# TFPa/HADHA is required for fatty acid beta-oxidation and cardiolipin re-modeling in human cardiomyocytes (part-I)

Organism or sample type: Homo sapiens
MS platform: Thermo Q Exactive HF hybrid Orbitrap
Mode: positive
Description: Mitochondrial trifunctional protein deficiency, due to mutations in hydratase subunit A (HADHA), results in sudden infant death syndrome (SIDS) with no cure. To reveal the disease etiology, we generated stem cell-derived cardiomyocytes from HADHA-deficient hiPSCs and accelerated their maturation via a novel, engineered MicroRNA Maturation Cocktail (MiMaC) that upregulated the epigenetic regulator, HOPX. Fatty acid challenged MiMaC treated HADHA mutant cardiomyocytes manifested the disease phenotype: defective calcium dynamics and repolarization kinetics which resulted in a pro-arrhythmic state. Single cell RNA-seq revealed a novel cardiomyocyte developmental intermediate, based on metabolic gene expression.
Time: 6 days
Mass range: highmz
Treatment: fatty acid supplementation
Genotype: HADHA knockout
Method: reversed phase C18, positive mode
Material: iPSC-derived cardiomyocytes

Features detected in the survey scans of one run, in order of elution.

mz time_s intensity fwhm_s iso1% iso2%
1900.3895 333 1.3e5 2 - -
1877.3648 333 1.1e5 3 95 -
1554.6519 333 4.0e4 3 - -
1626.2338 334 2.3e5 3 - -
1920.4002 334 1.9e5 3 - -
1891.3701 334 1.5e5 3 - -
1900.8599 334 1.4e5 4 97 -
1923.9017 334 1.3e5 4 133 -
1473.1021 334 1.2e5 4 - -
1888.8715 334 1.2e5 3 120 -
1880.3546 334 1.2e5 2 - -
1906.8924 334 1.1e5 3 - -
1903.3601 335 1.4e5 2 - -
1927.3620 335 2.0e5 6 130 -
1926.8711 335 1.8e5 3 - -
1533.5810 335 1.8e5 4 - -
1311.8398 335 1.7e5 5 - -
1892.8514 335 1.6e5 2 92 -
1905.3568 335 1.6e5 4 214 -
1892.3449 335 1.5e5 3 93 108
1881.3518 335 1.5e5 2 88 41
1568.1105 335 1.3e5 2 - -
1882.8596 335 1.1e5 3 62 -
1963.8649 335 9.4e4 2 - -
1493.1596 335 6.7e4 2 - -
1870.8565 335 5.6e4 2 - -
1558.5822 336 3.3e5 5 - -
1545.0965 336 3.2e5 3 - -
1894.8635 336 2.9e5 3 91 79
1941.3781 336 2.7e5 2 129 -
1928.8663 336 2.0e5 6 - -
1951.3623 336 1.9e5 2 113 33
1493.0568 336 1.9e5 4 - -
1938.8478 336 1.9e5 3 120 -
1914.8597 336 1.6e5 4 101 -
1915.3702 336 1.5e5 6 118 -
1465.0853 336 1.5e5 3 - -
1443.0421 336 1.5e5 7 - -
1924.8678 336 1.3e5 6 - -
1630.1759 336 1.0e5 4 - -
1472.0975 336 2.8e5 6 - -
1574.0435 336 2.3e5 4 98 -
1536.4598 336 2.1e5 3 98 -
1953.8609 336 2.0e5 4 - -
1912.8668 336 1.5e5 5 - -
1935.8537 336 1.5e5 4 - -
1947.8470 336 1.2e5 3 114 64
1556.5856 336 1.2e5 3 - -
1913.3585 336 9.5e4 5 - -
1536.3945 337 3.4e5 3 100 40
1567.1659 337 2.3e5 4 - -
1928.3593 337 1.7e5 4 136 -
1570.0792 337 1.3e5 5 54 -
1559.5894 337 2.9e5 5 - -
1929.8644 337 2.9e5 5 197 -
1631.1806 337 1.2e5 4 - -
1968.3567 337 6.6e4 5 - -
1896.3716 338 3.1e5 5 55 -
1940.8742 338 2.8e5 6 - -
1512.3221 338 2.5e5 3 101 -
1535.5972 338 1.8e5 5 107 -
1555.5741 338 1.5e5 4 - -
1967.8678 338 1.2e5 6 90 -
1546.5852 339 2.4e5 4 174 -
1947.3530 339 1.6e5 3 - -
1591.1621 339 1.5e5 4 - -
1685.1528 339 1.9e5 4 - -
1954.3618 339 1.8e5 6 146 -
1954.8645 339 1.8e5 6 147 -
1572.0965 339 1.3e5 3 67 -
1331.8168 340 3.4e5 3 - -
1580.0657 340 2.7e5 2 - -
1557.0681 340 2.6e5 3 - -
1952.8599 340 2.5e5 6 - -
1946.3768 340 2.0e5 7 - -
1534.5933 340 1.8e5 3 - -
1582.0745 340 1.7e5 3 - -
1897.8794 340 1.5e5 8 - -
1687.1613 340 1.4e5 4 - -
1545.5860 340 1.4e5 3 243 -
1557.5856 340 1.4e5 2 - -
1522.5946 340 1.3e5 9 - -
1966.3686 340 1.3e5 3 102 -
1936.3674 340 1.3e5 5 123 -
1606.0747 340 1.2e5 2 111 -
1969.3803 340 1.1e5 7 68 -
1958.8829 340 1.1e5 4 - -
1661.1588 340 1.1e5 2 84 -
1543.5770 340 9.9e4 3 90 -
1333.8207 340 9.8e4 3 - -
1568.5770 340 9.1e4 3 97 -
1978.8720 340 9.0e4 2 - -
1636.1443 340 7.8e4 2 - -
1964.8609 340 7.7e4 6 139 -
1539.5898 340 7.6e4 4 - -
1628.9563 340 7.4e4 2 99 -
1551.5769 340 6.6e4 5 - -
1976.3618 340 5.7e4 2 131 -
1606.1898 340 3.4e5 2 - -
1602.1480 340 2.1e5 4 109 -
1950.3657 340 9.5e4 7 - -
1454.1470 340 7.1e4 3 - -
1288.8194 341 1.1e5 4 - -
1510.6087 341 7.5e4 3 - -
1538.5872 341 7.1e4 6 - -
1307.7929 341 5.7e4 2 - -
1514.6050 341 5.5e4 4 117 -
1629.1741 341 5.0e4 3 - -
1524.6241 341 4.8e4 2 - -
1795.2331 341 4.5e4 3 - -
1965.3898 341 3.7e4 4 - -
1482.1821 342 1.6e5 4 - -
1536.6250 342 6.5e4 7 - -
1521.6023 342 5.6e4 5 - -
1646.1968 342 4.5e4 2 - -
1937.8967 342 7.7e4 8 143 -
1530.5952 342 6.3e4 6 - -
1259.7970 343 4.1e5 5 80 30
1245.8191 343 3.9e5 5 82 33
1511.0917 343 3.8e5 3 - -
1495.1913 343 3.7e5 3 - -
1562.1360 343 3.6e5 3 91 -
1598.2135 343 2.9e5 5 89 52
1895.3869 343 2.3e5 3 81 -
1882.8810 343 1.9e5 3 86 58
1882.3721 343 1.8e5 3 92 96
1899.8822 343 1.7e5 4 95 69
1912.3782 343 1.5e5 10 76 95
1929.3949 343 1.5e5 4 65 -
1898.3884 343 1.4e5 4 148 -
1526.5898 343 1.2e5 4 79 -
1875.8814 343 1.0e5 3 - -
1543.6043 343 9.9e4 4 - -
1878.3758 343 9.8e4 3 159 94
1551.0868 343 9.6e4 6 - -
1938.3903 343 8.1e4 3 136 -
1506.6031 343 8.0e4 5 122 -
1871.3814 343 7.9e4 5 97 -
1947.8855 343 7.9e4 6 - -
1539.6080 343 6.9e4 5 - -
1950.8874 343 6.8e4 8 - -
1871.8809 343 6.4e4 4 120 -
1869.8738 343 6.3e4 3 144 -
1564.6127 343 5.7e4 4 - -
1503.6105 343 5.6e4 4 - -
1563.6285 343 5.5e4 4 - -
1444.0782 343 5.3e4 2 - -
1219.8040 343 2.4e5 4 59 -
1632.2284 343 2.0e5 3 103 89
1896.8847 343 1.8e5 3 - -
1981.3575 343 1.8e5 4 86 65
1907.3834 343 1.7e5 4 - -
1523.6008 343 1.6e5 3 66 -
1917.8954 343 1.6e5 3 54 89
1650.2419 343 1.6e5 6 126 58
1928.8968 343 1.6e5 3 79 86
1911.8869 343 1.5e5 4 97 76
1518.5977 343 1.5e5 3 61 -
1886.3818 343 1.5e5 4 131 -
1932.3922 343 1.3e5 3 - -
1925.8940 343 1.3e5 4 86 -
1493.0836 343 1.3e5 4 - -
1877.8859 343 1.2e5 3 76 104
1531.6124 343 1.2e5 4 104 -
1940.8963 343 1.1e5 5 91 -
1941.4082 343 1.1e5 5 72 -
1593.1221 343 1.1e5 3 - -
1552.6155 343 1.0e5 7 - -
1923.3885 343 1.0e5 7 - -
1477.0707 343 9.7e4 2 - -
1874.3761 343 9.6e4 3 102 108
1519.6231 343 9.3e4 4 - -
1948.3909 343 9.1e4 6 93 -
1935.3862 343 9.0e4 8 - -
1873.8748 343 8.8e4 4 - -
1555.6140 343 8.2e4 10 147 -
1863.8919 343 3.7e4 3 - -
1452.0776 344 3.4e5 4 101 -
1502.0771 344 2.9e5 4 131 -
1892.3753 344 1.1e5 7 136 -
1511.6013 344 1.1e5 3 - -
1926.3949 344 1.0e5 5 87 -
1900.3808 344 1.5e5 5 98 -
1963.3702 344 7.9e4 5 - -
1568.6213 344 7.3e4 5 - -
1501.0760 345 1.8e5 5 - -
1946.8951 345 5.6e4 5 - -
1965.3738 345 5.2e4 8 - -
1518.2116 345 3.9e5 5 - -
1593.1937 345 9.4e4 3 - -
1957.8961 345 8.8e4 5 76 58
1654.1972 345 8.0e4 3 138 100
1939.8866 345 6.8e4 9 - -
1954.3933 345 6.7e4 6 - -
1915.3762 345 6.0e4 6 - -
1532.6085 345 5.0e4 5 113 -
1576.6041 345 3.9e4 4 - -
1616.1144 346 4.2e5 4 92 70
1632.1376 346 1.1e5 4 94 -
1942.8857 346 7.6e4 5 142 -
1549.0655 346 7.1e4 3 129 -
1954.8948 346 6.9e4 5 92 -
1978.8891 346 6.7e4 5 - -
1958.3787 346 6.4e4 4 - -
1520.6320 346 5.5e4 3 - -
1572.6133 346 5.3e4 3 - -
1970.8790 346 5.2e4 5 109 -
1964.8837 346 5.1e4 5 - -
1992.8804 346 4.3e4 2 - -
1592.0825 346 7.1e4 3 98 -
1977.3911 346 5.7e4 5 71 95
1582.6119 346 5.6e4 4 79 92
1590.6068 346 5.3e4 4 - -
1968.8894 346 5.2e4 5 - -
1980.8887 346 5.1e4 3 - -
1950.3766 346 4.9e4 3 - -
1586.6142 346 4.6e4 4 - -
1565.6206 346 4.6e4 8 106 -
1542.6052 346 4.2e4 4 - -
1537.5873 346 4.1e4 3 - -
1631.1028 346 3.6e4 2 - -
1684.1759 346 3.1e5 4 104 59
1612.1620 346 2.8e5 6 - -
1638.0936 346 1.4e5 4 102 -
1608.1191 346 1.0e5 4 - -
1949.8914 346 6.1e4 4 - -
1964.3947 346 5.5e4 3 - -
1966.3956 346 5.4e4 3 109 -
1976.8903 346 5.2e4 6 84 -
1987.3924 346 5.1e4 2 86 -
1926.8881 346 4.9e4 3 - -
1592.6213 346 4.3e4 2 110 -
1577.6283 346 4.1e4 3 - -
1990.9044 346 4.1e4 2 - -
1561.6067 346 3.7e4 4 - -
1603.6183 346 3.6e4 2 127 -
1552.0961 347 2.7e5 5 104 66
1557.1406 347 2.3e5 3 - -
1507.1994 347 1.3e5 2 - -
1706.1569 347 8.6e4 5 115 -
1959.3754 347 6.1e4 5 133 104
1579.6142 347 6.1e4 5 128 -
1988.8934 347 5.6e4 2 - -
1559.5981 347 5.3e4 6 - -
1973.8890 347 5.3e4 4 94 -
1973.3876 347 5.1e4 3 104 89
1658.1501 347 4.6e4 3 - -
1571.6123 347 4.6e4 3 - -
1982.8924 347 4.6e4 3 80 -
1331.8166 347 4.3e4 2 - -
1997.3805 347 3.8e4 3 - -
1642.1386 347 1.5e5 4 97 59
1403.0676 347 6.9e4 3 - -
1966.8945 347 6.2e4 6 - -
1595.6043 347 4.8e4 3 - -
1660.0737 347 4.7e4 4 - -
1990.8744 347 4.0e4 3 102 -
1613.1683 348 2.7e5 5 53 23
1519.2171 348 2.5e5 5 20 -
1533.1249 348 2.4e5 5 - -
1444.1044 348 1.6e5 3 94 -
1572.1706 348 1.6e5 5 - -
1489.1468 348 1.6e5 2 - -
1527.1858 348 1.3e5 4 - -
1383.8501 348 1.2e5 4 75 34
1511.1227 348 1.2e5 4 - -
1578.1195 348 1.1e5 3 73 68
1307.8163 348 1.0e5 4 74 -
1640.1060 348 9.9e4 6 - -
1664.1187 348 8.0e4 4 102 -
1574.0838 348 7.7e4 4 129 -
1421.0800 348 7.2e4 4 - -
1956.8850 348 6.8e4 6 - -
1601.1049 348 5.9e4 3 - -
1584.1246 348 5.5e4 6 - -
1591.6032 348 5.0e4 3 - -
1567.6116 348 4.9e4 9 - -
1662.0870 348 4.6e4 2 - -
1963.9046 348 4.6e4 4 - -
1654.1062 348 4.5e4 3 - -
1926.3657 348 4.5e4 4 - -
1289.8464 348 4.3e4 3 - -
1938.3778 348 4.2e4 4 - -
1984.3820 348 4.2e4 9 - -
1451.0630 348 2.0e5 4 - -
1575.1888 348 1.9e5 3 52 -
1540.0720 348 1.5e5 3 100 -
1555.1141 348 1.2e5 6 - -
1467.0791 348 8.8e4 4 - -
1610.2368 348 8.5e4 6 59 -
1472.0434 348 6.9e4 2 104 -
1616.2119 348 6.3e4 1 116 -
1940.3744 348 5.8e4 5 - -
1581.1097 348 5.1e4 3 82 -
1728.1360 348 4.0e4 4 104 -
1987.8924 348 3.9e4 4 - -
1602.6012 348 3.8e4 3 - -
1972.8809 348 4.1e4 3 - -
1320.1169 349 3.1e5 3 82 39
1962.3688 349 4.0e4 4 - -
1976.3769 349 3.8e4 2 - -
1352.0475 349 2.7e5 3 82 35
1551.1861 349 2.3e5 3 - -
1450.0552 349 2.1e5 6 - -
1568.2264 349 1.7e5 3 87 34
1598.1679 349 1.3e5 5 - -
1344.1180 349 1.2e5 2 76 -
1635.2494 349 1.1e5 3 - -
1466.0789 349 1.0e5 4 - -
1338.9761 349 1.0e5 2 79 45
1412.1433 349 9.9e4 3 90 43
1333.8332 349 8.8e4 3 57 -
1374.0339 349 8.7e4 2 77 -
1420.0782 349 8.5e4 4 - -
1386.1252 349 7.9e4 3 97 -
1562.0491 349 7.7e4 3 94 94
1576.0868 349 7.4e4 6 69 -
1641.1151 349 6.3e4 5 - -
1228.0566 349 5.7e4 2 - -
1326.0692 349 4.8e4 2 102 108
1553.5952 349 4.7e4 2 - -
1932.8756 349 4.6e4 5 - -
1304.0850 349 4.6e4 2 90 101
1396.1127 349 4.1e4 2 - -
1956.3948 349 4.1e4 2 - -
1370.1326 350 2.3e5 2 82 53
1346.1314 350 1.9e5 2 98 39
1250.0383 350 1.0e5 2 86 32
1417.0113 350 9.3e4 6 68 -
1499.0618 350 8.2e4 4 - -
1591.0789 350 5.2e4 2 100 -
1519.5834 350 4.3e4 2 - -
1301.9416 350 4.2e4 1 125 -
1360.9537 350 4.1e4 2 114 -
1325.9027 350 2.1e5 3 94 39
1370.9590 350 1.7e5 3 105 56
1347.8847 350 1.2e5 2 89 50
1402.0582 350 1.0e5 6 - -
1413.0010 350 9.9e4 2 79 -
1334.0939 350 8.4e4 3 70 -
1459.0985 350 7.4e4 3 - -
1907.3624 350 5.4e4 3 - -
1294.0990 350 4.8e4 2 84 -
1441.0090 350 3.9e4 2 - -
1962.8712 350 3.9e4 3 - -
1490.0523 350 5.0e4 2 94 -
1589.0727 350 8.6e4 3 - -
1422.0273 350 6.7e4 2 102 72
1610.0544 350 4.0e4 1 - -
1400.0482 350 1.9e5 3 94 -
1904.8617 350 4.9e4 1 - -
1566.0937 351 1.7e5 3 98 -
1468.0802 351 1.4e5 5 100 -
1471.0241 351 5.4e4 1 - -
1520.5949 351 4.2e4 6 - -
1448.1387 351 3.3e5 3 106 44
1345.8332 351 2.9e5 3 72 -
1276.0532 351 2.7e5 2 74 29
1612.1564 351 2.5e5 5 - -
1448.0457 351 2.3e5 2 110 -
1516.0674 351 2.3e5 2 105 -
1470.1108 351 1.9e5 6 79 -
1254.0704 351 1.9e5 2 79 41
1489.1376 351 1.6e5 2 - -
1614.1673 351 1.5e5 6 - -
1464.1277 351 1.4e5 1 - -
1460.5779 351 1.1e5 2 - -
1386.9729 351 1.1e5 3 85 -
1856.8599 351 1.0e5 5 129 -
1892.3656 351 9.9e4 2 - -
1426.5604 351 9.7e4 2 - -
1822.3398 351 9.2e4 2 - -
1822.8370 351 9.2e4 2 124 -
1824.3484 351 9.0e4 2 124 -
1496.5798 351 8.5e4 2 97 75
1832.8371 351 8.2e4 3 115 -
1461.0811 351 8.1e4 2 - -
1433.0147 351 7.1e4 2 - -
1506.5874 351 7.0e4 2 - -
1855.3538 351 7.0e4 2 - -
1810.8401 351 6.8e4 2 144 -
1844.3522 351 6.8e4 2 147 -
1472.5780 351 6.7e4 2 94 110
1833.3440 351 6.5e4 2 145 -
1462.5690 351 5.8e4 3 - -
1483.5737 351 5.3e4 3 130 -
1926.8732 351 4.2e4 3 - -
1563.1311 352 2.8e5 3 - -
1802.3427 352 1.3e5 2 65 -
1870.3660 352 1.2e5 2 128 -
1485.5862 352 1.2e5 3 71 66
1869.8570 352 1.1e5 2 141 -
1883.8681 352 1.1e5 6 115 -
1872.3675 352 1.1e5 2 96 79
1881.3670 352 1.0e5 2 136 102
1857.3645 352 9.7e4 4 133 -
1872.8639 352 9.4e4 3 107 -
1451.5740 352 9.4e4 3 100 -
1813.8386 352 9.3e4 3 77 105
1323.8509 352 9.0e4 4 95 -
